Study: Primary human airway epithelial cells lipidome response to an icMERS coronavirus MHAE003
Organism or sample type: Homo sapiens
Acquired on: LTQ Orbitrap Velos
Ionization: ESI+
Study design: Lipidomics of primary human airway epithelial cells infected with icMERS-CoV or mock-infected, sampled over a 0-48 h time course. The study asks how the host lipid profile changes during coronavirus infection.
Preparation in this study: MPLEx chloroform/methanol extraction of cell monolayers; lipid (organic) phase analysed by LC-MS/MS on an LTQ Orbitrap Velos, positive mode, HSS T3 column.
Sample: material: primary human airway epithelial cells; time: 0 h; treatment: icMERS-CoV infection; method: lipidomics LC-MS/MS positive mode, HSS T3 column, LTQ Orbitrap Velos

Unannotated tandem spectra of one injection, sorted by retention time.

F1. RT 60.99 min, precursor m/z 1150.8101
503.3243 27
539.6104 20
547.7072 18
564.4588 23
570.2074 22
614.7864 30
661.8069 18
773.1400 41
826.8035 37
859.8901 22
989.0918 30
1060.6532 22
1065.3300 20
1092.3047 19
1093.0138 20
1093.6597 24
1119.2540 48
1133.2289 100

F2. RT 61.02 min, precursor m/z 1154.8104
437.9187 12
486.6860 9
546.6750 8
575.9460 8
617.1910 12
650.8527 12
668.9965 99
677.9307 9
728.1499 9
831.0420 23
882.8767 18
980.6298 7
993.1583 47
1014.2136 13
1059.5681 11
1075.0349 37
1121.0028 32
1137.2070 100

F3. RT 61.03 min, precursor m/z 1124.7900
340.3674 23
341.7366 15
505.5052 15
522.7178 100
529.6735 15
537.9368 15
603.9761 19
725.7733 15
776.6650 48
778.0259 16
790.9761 16
796.7706 23
828.9690 18
896.5321 33
1065.2849 23
1098.2596 18
1107.2311 90
1108.3217 35

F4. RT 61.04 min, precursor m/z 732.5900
184.1486 21
184.8242 3
364.4385 99
365.4242 100
366.4245 24
391.4715 3
392.4686 24
393.4716 28
394.4523 7
418.4802 3
713.8124 43
714.8251 23

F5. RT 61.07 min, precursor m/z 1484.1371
486.5286 3
589.7303 13
613.8336 7
729.7844 5
730.7935 55
736.9337 5
753.0574 2
753.9493 7
754.8585 100
780.8691 8
953.0492 3
977.2117 17
981.1200 21
1005.1770 7

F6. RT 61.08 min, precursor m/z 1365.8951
613.7041 58
676.8964 97
762.6368 48
799.9199 52
998.1536 46
999.1351 83
1001.1049 37
1002.1917 42
1163.3929 45
1234.4185 47
1264.4642 43
1289.2366 39
1294.1619 40
1295.2892 46
1302.0569 92
1323.1818 49
1330.4761 60
1348.5975 100

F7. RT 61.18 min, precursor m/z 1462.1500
339.3936 5
364.4208 18
392.4005 24
589.7875 12
590.8103 15
591.7509 10
712.8955 5
713.9433 3
714.8550 2
730.8023 51
731.8136 100
732.8516 55
953.6888 9
954.5635 3
955.1733 7
981.0388 4
982.2533 16
983.1572 24

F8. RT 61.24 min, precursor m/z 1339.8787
506.0602 33
595.0272 39
632.9185 47
763.8118 36
772.8278 79
777.7544 47
909.4810 31
956.9976 31
1055.9176 63
1071.9846 46
1109.3810 38
1131.2562 44
1136.5582 29
1137.2729 53
1282.4312 35
1303.6836 50
1308.2480 46
1322.2042 100

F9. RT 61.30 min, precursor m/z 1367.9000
770.8965 28
772.8395 41
773.8982 36
787.7665 34
799.1125 28
871.3180 25
978.0817 24
984.1406 30
1048.5907 36
1165.1169 32
1199.1494 26
1233.1135 28
1276.6953 34
1310.2277 32
1318.9198 39
1324.5094 35
1336.3308 33
1349.4310 100

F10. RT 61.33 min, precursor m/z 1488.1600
391.4539 15
590.8652 7
591.8049 7
615.9377 9
616.9196 13
617.7938 12
730.7443 39
731.8583 54
732.8066 34
756.8550 44
757.8182 100
758.9468 49
979.0779 8
980.1598 13
981.0739 16
1007.0750 13
1008.1678 18
1009.1680 24

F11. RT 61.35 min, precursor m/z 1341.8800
265.0858 23
521.2501 20
609.5975 22
632.8790 22
709.1014 27
748.8666 91
774.8274 52
922.7042 27
958.4449 33
983.5315 27
986.1334 23
1033.1921 23
1119.5712 23
1298.2347 29
1312.2515 100
1315.6530 18
1324.8640 32
1327.9844 68

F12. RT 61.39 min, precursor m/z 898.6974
310.2151 5
504.6541 5
603.7515 17
643.8795 10
696.8762 6
704.8419 6
711.8845 8
713.8892 100
740.7909 5
777.7856 4
814.0109 14
838.9781 12
840.9279 57
842.7587 5
853.1422 4
867.0283 5
881.0706 24
881.8954 11

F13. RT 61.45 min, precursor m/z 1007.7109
432.4507 34
468.8696 75
539.0285 34
551.5983 39
616.8353 32
625.8375 38
636.9355 72
637.9161 84
638.8621 100
683.8824 57
738.0420 43
764.8053 51
820.1367 40
849.9525 50
949.8990 59
976.1379 73
990.1476 97
991.4884 44

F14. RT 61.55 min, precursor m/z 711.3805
340.1704 25
411.4782 7
426.5005 3
442.4869 3
565.8374 5
577.8018 18
578.9001 7
580.9128 7
586.9410 7
587.8055 6
590.8481 13
591.8660 8
612.8846 12
613.8586 5
665.5867 17
666.6775 3
692.8087 22
694.3020 100

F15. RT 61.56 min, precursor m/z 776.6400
146.9818 3
184.0733 100
185.0769 20
186.0777 7
652.5998 28

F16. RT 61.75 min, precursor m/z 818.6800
184.1425 77
185.1110 14
186.1437 2
631.8186 3
632.8142 6
633.8072 100
634.6425 3
677.8175 3
759.7587 3
800.9238 40
801.8755 3

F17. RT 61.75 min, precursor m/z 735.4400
184.1576 70
185.1660 5
322.1461 31
393.4680 4
394.4731 7
395.4527 6
495.4965 4
591.7642 9
592.7592 16
593.7759 100
594.8026 26
615.7782 7
637.7938 18
689.7518 10
690.8075 11
716.7407 12
717.9755 21
718.6420 45

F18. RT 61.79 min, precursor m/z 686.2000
149.0446 88
167.0551 33
221.0838 54
225.0426 62
227.0382 20
239.0944 29
285.0092 45
286.0091 19
287.0064 21
299.0611 32
341.0171 36
342.0185 20
343.0156 38
355.0696 24
357.0674 25
359.0279 100
360.0283 53
361.0253 90

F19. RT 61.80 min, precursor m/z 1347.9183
479.0474 7
640.9142 27
658.9448 29
659.6324 5
760.8132 10
814.5968 4
821.0900 7
983.0492 46
983.8344 4
1002.2440 5
1041.2394 4
1063.0369 5
1138.2672 4
1143.8409 4
1145.1711 100
1288.4510 4
1311.3547 4
1329.5405 6

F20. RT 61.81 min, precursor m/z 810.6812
146.9817 41
184.0731 86
207.9977 9
252.2664 3
264.2687 14
587.5944 3
603.5323 3
605.5466 9
626.5826 15
627.5892 100
630.6231 2
750.5769 4
751.5836 47

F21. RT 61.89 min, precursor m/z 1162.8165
424.6506 16
570.6802 13
645.8851 20
657.1734 43
657.9917 87
658.8602 100
660.8948 16
674.9792 20
676.0171 58
676.8580 85
820.9550 17
837.9703 33
838.9738 19
1000.4982 31
1001.1534 67
1085.4246 15
1145.0465 26
1146.5942 18

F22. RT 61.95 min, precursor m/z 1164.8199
312.2460 41
511.4262 24
556.5547 39
561.6771 25
678.8586 37
699.0204 25
760.8774 25
783.5415 29
818.1732 34
882.4589 27
967.9596 25
1001.2462 24
1002.3971 30
1003.0364 37
1119.3500 33
1133.0829 50
1134.8119 50
1147.1990 100

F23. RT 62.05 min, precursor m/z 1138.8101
309.3313 18
551.5797 25
556.4761 66
621.0033 22
632.2197 32
632.9288 24
634.8814 18
748.9512 20
790.8765 22
793.8866 19
893.9612 24
944.5317 19
977.1902 48
978.9966 22
1103.5546 18
1106.4714 32
1120.9086 100
1121.5968 43

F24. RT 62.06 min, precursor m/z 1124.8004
495.6032 50
496.6511 31
520.5551 34
522.7527 67
538.3699 40
549.6381 92
597.8058 31
603.9036 38
638.9597 77
843.8253 37
857.4541 53
949.9525 41
962.9938 41
983.7838 41
1007.2419 38
1051.3159 47
1065.5532 100
1081.8114 82

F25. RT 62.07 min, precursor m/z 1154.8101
291.8765 32
311.3070 40
480.3109 34
498.5793 61
570.3418 46
572.4057 36
594.5121 88
603.6936 64
667.8173 64
668.9708 51
911.9001 69
969.0684 44
1074.3428 33
1112.9694 34
1118.3098 31
1119.3896 50
1137.2778 100
1138.6146 55

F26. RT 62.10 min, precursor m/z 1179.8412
483.7506 44
554.7272 71
576.6053 59
581.4255 47
604.5324 49
636.9330 37
694.9315 50
725.1805 48
801.7363 58
812.6953 41
839.5342 37
873.9592 35
987.8729 41
1018.9897 53
1033.3824 41
1110.0499 42
1162.5740 100
1163.4147 57

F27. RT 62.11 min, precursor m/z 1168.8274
367.8185 10
427.4184 11
487.5578 9
566.6511 9
682.8317 39
687.9312 16
724.7218 16
845.1871 22
996.1306 9
1007.1385 76
1008.7719 11
1013.1799 13
1088.3843 100
1111.2424 10
1124.9403 10
1133.3995 9
1151.9985 40
1154.6122 31

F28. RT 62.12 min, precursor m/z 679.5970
566.5171 3
567.5081 6
619.7851 4
621.7750 4
622.6801 19
623.6238 100
660.9380 5
661.8255 20
662.7841 6

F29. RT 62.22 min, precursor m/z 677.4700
565.5853 10
621.6230 100
622.4187 6

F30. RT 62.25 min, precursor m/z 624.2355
95.0854 3
149.0448 48
167.0553 19
207.0320 2
209.0112 5
221.0840 100
225.0426 94
227.0215 6
239.0945 65
281.0510 21
295.1028 39
299.0616 44
313.1133 7
355.0692 9
359.0278 3
369.1215 13
605.6395 5
606.6549 3

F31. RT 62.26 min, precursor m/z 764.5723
95.0856 3
102.1279 4
109.1014 7
123.1158 2
125.0002 4
184.0732 100
185.0768 29
186.0774 13
187.0822 2
266.2841 74
270.2857 2
292.2998 29
294.3154 31
320.3301 5
491.3743 2
606.2042 3
608.9371 2
737.1193 2

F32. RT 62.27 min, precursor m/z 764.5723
184.0851 100
185.0636 23
186.1168 13
294.3672 14
467.5732 31
491.4913 55
575.6500 37
577.6720 13
578.6492 16
579.6738 70
603.7925 18
623.7411 15
665.8372 12
677.6644 25
729.7166 12
746.0159 19
746.9307 29
747.8651 19

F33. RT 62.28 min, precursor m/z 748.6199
184.0982 100
563.7912 2
605.8483 2
606.8139 3
607.7876 43
730.9834 6

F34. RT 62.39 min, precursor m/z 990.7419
310.3662 12
404.4165 30
405.4405 13
430.5094 20
547.6493 21
589.9942 12
603.8378 20
628.3470 14
631.8673 28
652.9503 23
666.9641 16
806.0122 11
850.0441 13
854.1359 12
931.0696 28
932.9949 18
940.0969 18
973.0815 100

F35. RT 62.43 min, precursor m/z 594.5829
576.7762 100
577.8031 20

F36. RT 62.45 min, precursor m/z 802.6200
184.1046 17
185.0891 3
659.8240 7
660.8307 12
661.8135 100
678.8528 3
759.7303 2

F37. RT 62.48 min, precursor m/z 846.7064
125.0000 2
146.9812 4
184.0730 100
185.0766 16
186.0774 8
661.6102 12

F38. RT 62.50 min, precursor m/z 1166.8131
430.7594 12
538.5481 26
542.7151 17
582.7003 37
615.0205 17
662.7050 13
681.0240 100
770.5729 15
843.1198 34
883.1902 29
895.0332 15
900.8948 29
988.9824 15
1013.2310 19
1042.9639 16
1107.7983 38
1148.7418 25
1149.6398 59

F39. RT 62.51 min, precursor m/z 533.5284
95.0856 69
97.1013 49
109.1012 100
111.1169 40
113.0597 81
123.0804 27
123.1168 91
127.0753 28
137.0961 32
137.1324 83
141.0910 25
151.1117 26
151.1481 57
155.1065 42
165.1635 33
179.1431 26
515.5177 26
533.5231 88

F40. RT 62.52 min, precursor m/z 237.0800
116.9681 50
134.9786 7
152.9892 2
195.0360 100
237.0831 13

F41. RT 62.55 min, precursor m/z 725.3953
340.1365 45
350.3387 4
608.9730 3
669.6873 5
681.6785 4
682.6801 3
706.6449 7
707.6646 33
708.5374 100

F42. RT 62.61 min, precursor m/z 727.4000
335.6633 5
337.4079 2
340.1546 20
341.2688 8
342.1627 13
364.4403 14
670.7991 8
671.8011 3
708.6379 13
709.5922 46
710.5853 100

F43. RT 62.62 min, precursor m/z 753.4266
363.4131 10
364.4313 11
365.3863 6
390.4275 32
391.4805 24
414.4164 10
415.4773 7
611.7657 8
612.7423 7
628.7925 100
629.7962 73
654.9529 5
697.7933 14
709.7322 79
710.7344 50
734.9799 11
735.8893 25
736.8967 8

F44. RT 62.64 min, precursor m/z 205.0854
76.0171 19
121.0447 34
135.0052 67
162.1879 9
163.1307 66
164.0792 100
176.2088 51
181.0333 9
195.8534 16

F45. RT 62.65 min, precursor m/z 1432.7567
813.1434 30
819.8765 40
828.2958 53
849.9280 42
938.6499 41
1067.0704 92
1068.1403 39
1143.1117 31
1147.4806 36
1229.1777 100
1309.9952 30
1358.5908 41
1372.9241 64
1373.7539 30
1389.1786 36
1390.7509 80
1415.3273 43
1426.0944 38

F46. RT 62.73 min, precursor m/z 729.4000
333.2966 4
334.3636 3
339.4169 31
340.3807 15
341.0981 3
342.1549 11
343.0906 3
364.3895 18
365.4437 13
390.4095 100
391.4553 48
472.5396 3
588.9038 3
673.6268 3
693.9872 3
710.9565 24
711.8146 35
712.6196 43

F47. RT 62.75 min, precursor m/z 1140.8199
457.4383 12
530.6381 11
556.6367 16
582.7323 12
603.7777 12
605.8658 14
655.0476 17
658.2966 14
797.7783 15
814.8530 12
826.4196 14
842.9642 14
1039.0447 10
1067.6683 12
1081.4393 11
1123.0996 100
1124.2428 47
1132.4377 12

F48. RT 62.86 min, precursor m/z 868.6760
184.0967 100
208.0847 5
604.7151 3
661.7824 8
683.8008 61
684.8138 2
770.8986 5
781.9579 8
808.8925 9
809.8982 8
810.9008 3
850.2535 5
851.0917 4

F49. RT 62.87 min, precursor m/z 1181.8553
498.5967 23
500.5065 30
542.3825 22
554.5835 36
568.4952 24
580.7548 31
595.6756 25
696.9611 26
739.1244 22
810.9733 36
819.0861 20
841.0413 100
883.5950 17
942.4650 29
989.3070 24
1125.0881 26
1164.2917 18
1165.3591 94

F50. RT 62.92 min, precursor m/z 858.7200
184.1122 66
185.1162 15
659.7948 2
673.8630 100
694.9506 13
695.9473 26
696.8785 86
783.0585 3
798.9130 13
799.8840 16
800.9203 8
840.9335 63
850.4796 3

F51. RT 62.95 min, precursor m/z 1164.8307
474.4365 11
514.7556 13
554.5627 13
561.6353 14
659.9225 11
660.8219 36
670.7594 12
678.9988 100
679.7384 27
688.2230 9
770.3719 10
778.9207 14
841.1014 19
913.8444 18
973.0780 9
1002.9553 48
1105.2985 13
1129.3462 10

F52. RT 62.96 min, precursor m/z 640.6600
296.3308 45
299.3180 9
352.3931 11
394.4406 7
408.4560 12
440.4461 18
454.4614 25
468.4767 16
482.4916 11
496.5085 9
510.5233 12
524.5390 18
538.5546 26
552.5703 25
566.5861 23
580.6022 14
622.6543 27
640.6605 100

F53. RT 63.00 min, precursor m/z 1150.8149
370.9736 24
429.5287 21
496.1157 19
501.6930 37
535.9343 24
547.6019 43
566.5436 21
644.9025 36
646.9548 36
648.0419 31
662.9087 43
663.9719 78
665.0470 100
809.0244 19
988.1401 36
989.1058 24
1093.2734 38
1133.3643 64

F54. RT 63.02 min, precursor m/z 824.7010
124.9997 3
146.9815 5
184.0730 100
640.5988 6
641.6022 39
765.5951 19

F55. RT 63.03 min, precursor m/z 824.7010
184.1230 11
641.8083 4
683.8154 16
764.8578 13
765.8158 100
766.5847 4
806.9049 4

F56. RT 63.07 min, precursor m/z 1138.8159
286.8373 15
540.6091 14
555.2825 17
635.0292 22
652.0474 17
652.7141 15
728.2871 14
766.8359 18
803.9733 75
814.9829 65
851.4102 14
871.7429 20
920.6987 17
977.3514 19
1079.3824 15
1096.2094 19
1104.2056 25
1121.4457 100

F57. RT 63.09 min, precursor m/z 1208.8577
580.6957 28
647.0536 21
676.9534 20
722.9562 100
740.8311 21
855.0210 17
885.0724 28
943.0680 26
971.2094 24
1046.0297 72
1047.3375 25
1097.2620 25
1131.9484 18
1133.0735 24
1151.1816 60
1166.3240 26
1191.3744 66
1192.5438 31

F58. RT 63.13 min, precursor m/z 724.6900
386.4377 5
451.5355 5
600.6951 12
605.8167 10
623.6700 6
626.8351 5
664.8722 4
666.8826 100
668.8556 6
679.6279 66
680.8473 5
681.7582 46
682.7644 11
688.1122 5
689.9133 8
705.9706 45
706.9298 50
707.8899 21

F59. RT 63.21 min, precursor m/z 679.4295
511.4729 2
567.4626 29
623.5235 100
624.4854 3
660.9067 10
661.8709 7

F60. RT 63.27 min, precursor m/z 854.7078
124.9996 3
146.9810 3
184.0733 100
185.0767 7
207.9983 2
670.6077 9
671.6140 62
794.6088 3
795.6060 36

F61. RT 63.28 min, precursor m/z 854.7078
184.0927 5
669.8228 2
671.9351 2
713.8988 9
795.0499 15
795.8636 100
796.8600 3
836.9308 6
837.9722 3

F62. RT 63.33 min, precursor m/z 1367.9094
522.4177 29
545.7701 31
736.2720 41
737.7464 34
779.8126 42
795.5199 31
796.5396 37
821.7755 33
849.4526 100
850.2906 41
880.4758 31
926.4432 44
971.8928 67
1032.2114 32
1164.1643 69
1329.0492 36
1333.3965 56
1353.5662 31

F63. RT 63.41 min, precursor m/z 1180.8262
351.7527 40
566.6299 47
578.0933 77
581.2912 43
608.6036 38
669.9626 35
676.9846 32
695.1599 60
760.7667 57
842.7249 32
858.9523 49
1106.0719 40
1125.1310 51
1133.1157 35
1140.4119 28
1147.1526 46
1162.2168 57
1163.0927 100

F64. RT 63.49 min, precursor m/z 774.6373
184.1369 100
184.9375 7
436.4769 3
510.6101 2
589.8632 2
632.8823 4
633.8176 70
731.7166 3
755.9805 5
756.9347 10

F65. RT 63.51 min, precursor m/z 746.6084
184.1336 52
184.7843 6
605.0750 5
605.7631 100
606.6117 2
728.9150 7

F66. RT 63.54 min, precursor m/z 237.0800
116.9681 50
134.9786 7
195.0361 100
237.0832 13

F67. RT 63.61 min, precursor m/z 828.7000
184.1276 100
185.1106 16
643.8602 13
666.0312 3
666.8766 3
686.9926 3
687.8477 29
741.7858 2
769.9091 5
770.7725 3
810.9423 30
811.7902 6

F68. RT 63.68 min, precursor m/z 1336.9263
612.8419 12
710.4769 16
780.0197 12
830.9788 27
837.2183 20
926.2356 32
972.9448 13
1097.9008 23
1134.4818 13
1149.2264 16
1185.1260 29
1221.2867 17
1234.1992 47
1277.8104 19
1278.4827 14
1279.7446 27
1299.1754 13
1319.0815 100

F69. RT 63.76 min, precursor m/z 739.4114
340.1871 39
364.3270 6
366.1796 6
440.6576 5
605.9061 8
606.8391 15
608.9803 23
614.8843 4
618.9290 12
619.8479 13
640.8720 9
641.8781 11
681.9125 3
683.7710 7
695.8544 4
720.8687 23
721.9219 56
722.6410 100

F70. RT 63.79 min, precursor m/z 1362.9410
319.8792 48
350.4209 42
436.7568 53
543.2542 40
663.5781 96
776.7792 68
778.1084 73
785.7028 78
837.0326 79
904.7733 44
927.0426 83
997.1127 86
1129.6871 43
1159.0397 81
1178.8639 41
1187.3820 48
1316.1796 49
1345.2676 100

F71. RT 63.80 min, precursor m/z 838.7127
120.9660 5
146.9815 25
184.0730 54
207.9977 26
264.2682 4
631.5648 5
633.5732 3
633.6419 3
653.5444 2
654.6157 12
655.6192 100
761.5057 2
773.5417 5
778.6027 3
779.6129 40

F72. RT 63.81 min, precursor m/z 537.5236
141.1725 13
155.1819 16
279.8399 2
282.2156 10
435.4408 2
477.7122 3
479.7254 2
495.7574 8
500.7776 2
501.7596 8
504.2943 20
504.9713 3
508.7737 11
509.7678 12
518.7806 18
520.0444 100
520.9277 7

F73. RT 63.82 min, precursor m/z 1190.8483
527.4205 13
572.4606 14
589.8002 27
606.6865 18
630.6186 27
660.6682 13
664.6235 14
684.9161 29
686.0160 40
686.8913 61
702.7040 15
703.9866 66
705.0063 100
1028.9298 66
1134.7616 14
1159.2502 15
1172.6263 19
1173.3590 68

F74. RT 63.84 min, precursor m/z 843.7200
184.1359 100
185.0948 26
186.1126 7
658.7375 14
825.9126 38
